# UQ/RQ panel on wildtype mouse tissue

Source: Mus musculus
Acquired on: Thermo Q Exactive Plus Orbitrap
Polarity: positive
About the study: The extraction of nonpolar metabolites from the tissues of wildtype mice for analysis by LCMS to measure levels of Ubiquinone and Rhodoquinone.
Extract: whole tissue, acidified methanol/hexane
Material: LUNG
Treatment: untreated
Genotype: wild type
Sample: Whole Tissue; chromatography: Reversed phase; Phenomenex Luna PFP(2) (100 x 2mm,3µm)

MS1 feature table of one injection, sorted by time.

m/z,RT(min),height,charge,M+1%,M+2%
645.451,9.38,2.5e4,-,-,-
833.418,9.38,2.4e4,-,-,-
949.672,9.38,4.4e4,1,65,-
923.633,9.38,3.4e4,-,-,-
753.489,9.39,3.0e4,-,-,-
903.615,9.39,2.4e4,-,-,-
644.501,9.40,2.4e4,-,-,-
923.742,9.41,6.4e4,-,-,-
818.475,9.41,4.1e4,-,-,-
929.702,9.41,4.0e4,-,-,-
864.621,9.41,3.3e4,-,-,-
968.661,9.41,2.6e4,-,-,-
810.557,9.41,2.5e4,-,-,-
923.635,9.41,3.1e4,1,71,-
944.726,9.41,2.8e4,-,-,-
639.351,9.41,3.6e4,-,-,-
814.657,9.42,3.4e4,-,-,-
890.643,9.42,2.9e4,-,-,-
993.672,9.42,2.6e4,-,-,-
839.655,9.42,3.6e4,-,-,-
673.488,9.42,2.7e4,-,-,-
950.669,9.42,3.3e4,-,-,-
971.735,9.42,2.3e4,-,-,-
639.337,9.43,4.8e4,-,-,-
793.549,9.43,3.3e4,-,-,-
773.555,9.43,3.2e4,-,-,-
872.747,9.43,3.0e4,-,-,-
947.725,9.43,2.9e4,-,-,-
759.580,9.43,2.8e4,-,-,-
954.727,9.43,2.5e4,-,-,-
609.356,9.43,2.4e4,-,-,-
647.474,9.44,4.4e4,-,-,-
629.608,9.44,2.6e4,-,-,-
721.491,9.44,2.5e4,-,-,-
753.490,9.44,2.4e4,-,-,-
837.575,9.44,3.3e4,-,-,-
861.637,9.45,4.2e4,-,-,-
671.468,9.45,2.3e4,-,-,-
924.749,9.45,5.3e4,-,-,-
926.704,9.45,3.7e4,-,-,-
952.688,9.45,3.4e4,-,-,-
683.359,9.45,3.1e4,-,-,-
772.525,9.45,2.6e4,-,-,-
645.453,9.45,2.4e4,-,-,-
647.462,9.45,3.8e4,-,-,-
872.751,9.45,3.3e4,-,-,-
957.716,9.45,2.4e4,-,-,-
644.493,9.45,2.8e4,-,-,-
757.570,9.46,3.0e4,-,-,-
923.631,9.46,2.8e4,-,-,-
731.420,9.46,6.8e4,-,-,-
855.646,9.46,5.4e4,-,-,-
818.476,9.46,4.7e4,-,-,-
967.655,9.46,4.5e4,1,55,-
639.352,9.46,4.4e4,-,-,-
840.682,9.46,3.8e4,-,-,-
837.585,9.46,3.5e4,-,-,-
902.690,9.46,3.3e4,-,-,-
800.574,9.46,2.8e4,-,-,-
786.611,9.46,2.7e4,-,-,-
675.501,9.46,2.6e4,-,-,-
749.529,9.46,2.6e4,-,-,-
963.731,9.46,2.5e4,1,64,-
810.554,9.46,2.5e4,-,-,-
862.635,9.46,2.3e4,-,-,-
809.542,9.46,2.3e4,-,-,-
621.434,9.47,5.6e4,-,-,-
928.717,9.47,4.5e4,-,-,-
969.715,9.47,3.0e4,-,-,-
615.623,9.47,6.8e4,-,-,-
818.451,9.47,4.9e4,-,-,-
899.709,9.47,4.2e4,-,-,-
872.751,9.47,2.8e4,-,-,-
737.486,9.47,2.3e4,-,-,-
743.419,9.48,2.6e4,-,-,-
963.719,9.48,2.4e4,-,-,-
967.663,9.50,4.1e4,1,47,-
827.602,9.50,2.9e4,-,-,-
647.475,9.50,4.2e4,-,-,-
839.664,9.50,4.0e4,-,-,-
759.576,9.50,3.2e4,-,-,-
679.464,9.50,3.1e4,-,-,-
955.725,9.50,3.0e4,-,-,-
968.649,9.50,2.7e4,-,-,-
797.545,9.50,2.5e4,-,-,-
675.488,9.50,2.5e4,-,-,-
833.419,9.50,2.4e4,-,-,-
815.649,9.50,2.4e4,-,-,-
673.495,9.50,2.3e4,-,-,-
926.701,9.50,4.3e4,-,-,-
829.628,9.50,2.5e4,-,-,-
818.476,9.51,4.7e4,-,-,-
929.698,9.51,4.1e4,-,-,-
731.530,9.51,3.6e4,-,-,-
923.631,9.51,3.4e4,-,-,-
947.731,9.51,3.1e4,-,-,-
800.574,9.51,2.7e4,-,-,-
673.485,9.51,2.5e4,-,-,-
788.604,9.51,2.4e4,-,-,-
809.557,9.52,2.3e4,-,-,-
600.471,9.52,2.3e4,-,-,-
753.492,9.53,2.9e4,-,-,-
673.490,9.53,2.9e4,-,-,-
743.419,9.54,3.4e4,-,-,-
833.562,9.54,2.8e4,-,-,-
949.671,9.54,5.3e4,-,-,-
647.473,9.54,4.5e4,-,-,-
952.697,9.54,3.9e4,-,-,-
872.746,9.54,3.6e4,-,-,-
679.455,9.54,3.5e4,-,-,-
900.683,9.54,3.2e4,-,-,-
851.567,9.54,2.6e4,-,-,-
786.604,9.54,2.6e4,-,-,-
888.761,9.54,2.5e4,-,-,-
745.524,9.54,2.3e4,-,-,-
818.475,9.55,5.2e4,-,-,-
899.736,9.55,5.1e4,-,-,-
901.691,9.55,3.6e4,-,-,-
957.712,9.55,3.0e4,1,55,92
968.656,9.55,2.7e4,-,-,-
954.724,9.55,2.5e4,-,-,-
675.499,9.55,2.5e4,-,-,-
639.350,9.55,3.3e4,-,-,-
772.519,9.55,2.5e4,-,-,-
947.730,9.56,2.8e4,-,-,-
811.580,9.56,2.7e4,-,-,-
707.472,9.56,2.7e4,-,-,-
900.669,9.56,2.6e4,-,-,-
820.610,9.56,2.6e4,-,-,-
644.496,9.56,2.4e4,-,-,-
788.610,9.56,2.3e4,-,-,-
818.451,9.56,6.2e4,-,-,-
840.686,9.56,2.7e4,-,-,-
638.611,9.57,2.4e4,-,-,-
647.461,9.57,3.9e4,1,50,-
803.608,9.57,3.2e4,1,45,-
810.556,9.57,2.5e4,-,-,-
821.591,9.57,2.3e4,-,-,-
847.630,9.58,2.8e4,-,-,-
707.475,9.59,2.9e4,-,-,-
851.577,9.59,2.4e4,-,-,-
954.733,9.59,2.4e4,-,-,-
615.622,9.59,6.8e4,-,-,-
925.699,9.59,6.7e4,-,-,-
639.336,9.59,4.7e4,-,-,-
814.652,9.59,4.0e4,-,-,-
626.585,9.59,3.8e4,-,-,-
787.597,9.59,3.6e4,-,-,-
793.560,9.59,3.3e4,-,-,-
677.478,9.59,3.3e4,-,-,-
942.719,9.59,3.0e4,-,-,-
955.722,9.59,3.0e4,-,-,-
853.596,9.59,2.7e4,-,-,-
796.536,9.59,2.7e4,-,-,-
723.483,9.59,2.6e4,-,-,-
827.591,9.59,2.6e4,-,-,-
815.638,9.59,2.6e4,1,39,-
833.566,9.59,2.5e4,-,-,-
761.595,9.59,2.5e4,-,-,-
809.560,9.59,2.4e4,-,-,-
647.472,9.60,4.0e4,-,-,-
770.623,9.60,3.1e4,-,-,-
967.647,9.60,3.9e4,-,-,-
959.715,9.60,2.5e4,-,-,-
830.642,9.60,2.5e4,-,-,-
675.507,9.60,2.3e4,-,-,-
840.683,9.60,3.4e4,-,-,-
941.727,9.61,5.3e4,-,-,-
649.437,9.61,5.0e4,-,-,-
926.702,9.61,4.3e4,-,-,-
731.542,9.61,3.8e4,-,-,-
839.665,9.61,3.7e4,-,-,-
813.620,9.61,3.6e4,-,-,-
901.695,9.61,3.3e4,-,-,-
786.613,9.61,2.5e4,-,-,-
671.466,9.61,2.3e4,-,-,-
993.661,9.61,2.3e4,1,64,-
665.454,9.61,4.7e4,-,-,-
932.684,9.61,3.9e4,-,-,-
635.415,9.61,3.4e4,1,37,-
829.623,9.61,3.1e4,-,-,-
743.419,9.61,3.1e4,-,-,-
950.665,9.61,2.8e4,-,-,-
926.691,9.62,4.2e4,-,-,-
916.695,9.62,3.3e4,-,-,-
902.685,9.62,2.9e4,-,-,-
923.634,9.62,3.6e4,-,-,-
902.692,9.62,3.1e4,-,-,-
803.603,9.62,2.9e4,-,-,-
949.683,9.62,3.9e4,-,-,-
647.473,9.62,3.7e4,-,-,-
906.649,9.62,2.7e4,-,-,-
846.623,9.62,2.7e4,-,-,-
811.584,9.62,2.6e4,-,-,-
961.720,9.62,2.5e4,-,-,-
929.709,9.63,4.4e4,-,-,-
639.351,9.63,4.4e4,-,-,-
773.555,9.63,3.5e4,-,-,-
944.720,9.63,3.4e4,-,-,-
679.455,9.63,3.4e4,-,-,-
675.501,9.63,2.9e4,-,-,-
963.734,9.63,2.7e4,-,-,-
788.600,9.63,2.7e4,-,-,-
751.502,9.63,2.6e4,-,-,-
809.541,9.63,2.6e4,-,-,-
995.682,9.63,2.4e4,-,-,-
815.638,9.63,2.4e4,-,-,-
696.655,9.63,2.3e4,-,-,-
945.730,9.63,4.3e4,-,-,-
793.547,9.63,3.1e4,-,-,-
872.743,9.63,3.0e4,-,-,-
753.489,9.63,2.8e4,-,-,-
800.573,9.63,2.6e4,-,-,-
942.731,9.63,2.6e4,-,-,-
955.735,9.63,2.4e4,1,76,-
841.686,9.63,5.5e4,-,-,-
619.432,9.63,4.8e4,-,-,-
837.580,9.63,3.7e4,-,-,-
814.652,9.63,3.3e4,-,-,-
629.607,9.63,3.2e4,-,-,-
679.466,9.63,3.1e4,-,-,-
901.686,9.63,3.1e4,-,-,-
637.396,9.63,2.8e4,-,-,-
890.644,9.63,2.8e4,-,-,-
947.731,9.63,2.7e4,-,-,-
950.681,9.63,2.5e4,-,-,-
688.397,9.63,2.3e4,-,-,-
827.614,9.65,2.3e4,-,-,-
949.670,9.65,3.5e4,1,69,-
923.635,9.65,2.6e4,-,-,-
923.776,9.66,6.4e4,-,-,-
701.402,9.66,3.6e4,-,-,-
901.700,9.66,3.2e4,-,-,-
837.589,9.66,2.7e4,-,-,-
623.378,9.67,2.4e4,-,-,-
969.716,9.67,2.4e4,-,-,-
880.603,9.67,2.9e4,-,-,-
839.664,9.67,2.9e4,-,-,-
924.751,9.67,3.4e4,-,-,-
621.427,9.68,4.6e4,-,-,-
679.458,9.68,3.1e4,-,-,-
605.526,9.68,2.3e4,-,-,-
943.727,9.68,3.6e4,-,-,-
845.622,9.68,3.0e4,-,-,-
861.626,9.68,2.9e4,-,-,-
811.581,9.68,2.7e4,-,-,-
787.602,9.68,2.7e4,-,-,-
677.471,9.68,2.6e4,-,-,-
929.698,9.68,2.9e4,1,65,-
814.652,9.68,2.9e4,-,-,-
743.432,9.69,3.0e4,-,-,-
677.478,9.69,2.9e4,-,-,-
814.663,9.69,2.5e4,-,-,-
952.706,9.69,2.3e4,-,-,-
615.589,9.69,6.8e4,-,-,-
709.508,9.70,4.8e4,-,-,-
649.429,9.70,3.5e4,-,-,-
800.562,9.70,3.3e4,-,-,-
786.497,9.70,5.8e4,-,-,-
818.474,9.70,3.8e4,-,-,-
679.467,9.70,3.1e4,-,-,-
644.498,9.70,2.8e4,-,-,-
650.436,9.70,2.7e4,-,-,-
611.621,9.70,2.5e4,-,-,-
873.722,9.70,2.3e4,-,-,-
810.481,9.70,4.6e4,1,48,-
757.585,9.70,4.4e4,-,-,-
785.604,9.70,4.1e4,-,-,-
922.763,9.70,4.0e4,-,-,-
696.501,9.71,6.7e4,1,47,-
804.599,9.71,5.9e4,1,59,-
809.461,9.71,5.4e4,-,-,-
836.616,9.71,5.4e4,-,-,-
861.469,9.71,5.2e4,-,-,-
863.488,9.71,4.3e4,-,-,-
762.495,9.71,4.2e4,-,-,-
875.485,9.71,3.0e4,-,-,-
601.532,9.71,2.9e4,-,-,-
828.979,9.71,2.5e4,-,-,-
793.570,9.71,5.9e4,-,-,-
688.503,9.71,4.0e4,-,-,-
871.469,9.71,4.0e4,1,75,85
978.373,9.71,3.9e4,1,78,-
872.731,9.71,3.5e4,-,-,-
812.648,9.71,3.4e4,-,-,-
809.620,9.71,3.3e4,-,-,-
826.454,9.71,3.2e4,-,-,-
849.458,9.71,3.0e4,-,-,-
818.614,9.71,2.9e4,-,-,-
851.478,9.71,2.7e4,-,-,-
844.699,9.71,2.6e4,-,-,-
837.479,9.71,6.8e4,-,-,-
795.416,9.71,6.6e4,-,-,-
833.445,9.71,4.9e4,-,-,-
827.474,9.71,4.6e4,-,-,-
820.596,9.71,4.0e4,1,56,47
889.491,9.71,3.1e4,-,-,-
860.445,9.71,2.7e4,-,-,-
818.603,9.71,2.5e4,-,-,-
944.364,9.71,2.5e4,-,-,-
844.681,9.71,2.5e4,-,-,-
813.702,9.71,6.1e4,-,-,-
834.456,9.71,4.6e4,-,-,-
852.481,9.71,3.4e4,-,-,-
832.455,9.71,3.2e4,-,-,-
976.395,9.71,2.4e4,-,-,-
632.776,9.72,4.0e4,-,-,-
838.478,9.72,3.5e4,-,-,-
631.778,9.72,3.2e4,-,-,-
801.479,9.72,2.6e4,-,-,-
970.363,9.72,5.9e4,1,64,-
835.489,9.72,5.3e4,-,-,-
986.426,9.72,3.0e4,-,-,-
697.398,9.72,5.2e4,-,-,-
893.725,9.72,4.9e4,-,-,-
805.447,9.72,3.3e4,-,-,-
808.469,9.72,2.9e4,-,-,-
623.742,9.72,2.7e4,-,-,-
625.754,9.72,2.6e4,-,-,-
856.480,9.72,2.6e4,-,-,-
972.386,9.72,2.5e4,-,-,-
663.337,9.72,2.4e4,-,-,-
861.475,9.73,4.6e4,1,84,-
840.551,9.73,3.1e4,-,-,-
622.742,9.73,2.4e4,-,-,-
829.967,9.73,2.4e4,-,-,-
917.455,9.73,2.4e4,-,-,-
883.447,9.73,2.3e4,-,-,-
846.450,9.73,3.7e4,-,-,-
873.483,9.73,3.1e4,-,-,-
969.360,9.73,2.8e4,-,-,-
605.367,9.73,2.4e4,-,-,-
803.465,9.73,2.3e4,-,-,-
684.892,9.74,4.5e4,1,67,17
952.402,9.74,2.4e4,-,-,-
854.485,9.74,4.6e4,-,-,-
853.483,9.74,4.6e4,-,-,-
840.568,9.74,3.6e4,-,-,-
960.356,9.74,2.4e4,-,-,-
841.447,9.74,2.4e4,-,-,-
835.460,9.74,4.4e4,-,-,-
842.459,9.74,2.6e4,-,-,-
847.460,9.74,6.2e4,-,-,-
868.457,9.74,4.5e4,1,85,-
779.435,9.74,4.4e4,1,67,-
805.441,9.74,3.9e4,-,-,-
803.454,9.74,3.4e4,-,-,-
684.390,9.74,3.1e4,-,-,-
885.438,9.74,2.9e4,-,-,-
867.439,9.75,5.2e4,-,-,-
824.449,9.75,5.1e4,1,74,66
851.465,9.75,3.7e4,-,-,-
862.497,9.75,3.4e4,-,-,-
778.440,9.75,2.7e4,-,-,-
842.975,9.75,2.5e4,-,-,-
849.469,9.75,4.5e4,-,-,-
845.449,9.75,4.0e4,-,-,-
827.462,9.75,4.0e4,-,-,-
944.503,9.75,3.9e4,-,-,-
855.485,9.75,3.7e4,-,-,-
863.479,9.75,3.7e4,-,-,-
844.455,9.75,3.5e4,-,-,-
883.422,9.75,3.1e4,-,-,-
831.446,9.75,2.9e4,-,-,-
699.910,9.75,2.5e4,-,-,-
619.185,9.75,2.3e4,-,-,-
846.459,9.75,5.3e4,-,-,-
893.462,9.75,4.8e4,1,79,-
833.460,9.75,4.3e4,-,-,-
861.457,9.75,3.4e4,-,-,-
873.467,9.75,3.2e4,-,-,-
874.471,9.75,3.0e4,-,-,-
870.455,9.75,3.0e4,-,-,-
842.432,9.75,2.8e4,-,-,-
951.388,9.75,2.8e4,-,-,-
891.460,9.75,2.4e4,-,-,-
865.443,9.76,4.3e4,1,85,-
852.483,9.76,4.2e4,-,-,-
843.442,9.76,3.0e4,-,-,-
872.725,9.76,2.8e4,-,-,-
688.499,9.76,2.6e4,-,-,-
886.444,9.76,2.3e4,-,-,-
788.638,9.76,6.7e4,1,42,-
944.488,9.76,5.2e4,1,68,-
795.587,9.76,4.7e4,-,-,-
832.467,9.76,4.3e4,-,-,-
892.460,9.76,3.6e4,-,-,-
804.439,9.76,3.4e4,-,-,-
943.497,9.76,3.3e4,-,-,-
726.526,9.76,3.3e4,-,-,-
875.488,9.76,3.3e4,1,82,-
895.469,9.76,3.0e4,-,-,-
763.603,9.76,2.7e4,-,-,-
896.483,9.76,2.6e4,-,-,-
802.460,9.76,5.6e4,-,-,-
916.456,9.76,4.8e4,-,-,-
852.469,9.76,4.0e4,-,-,-
835.607,9.76,4.0e4,-,-,-
874.487,9.76,3.4e4,-,-,-
915.452,9.76,2.8e4,-,-,-
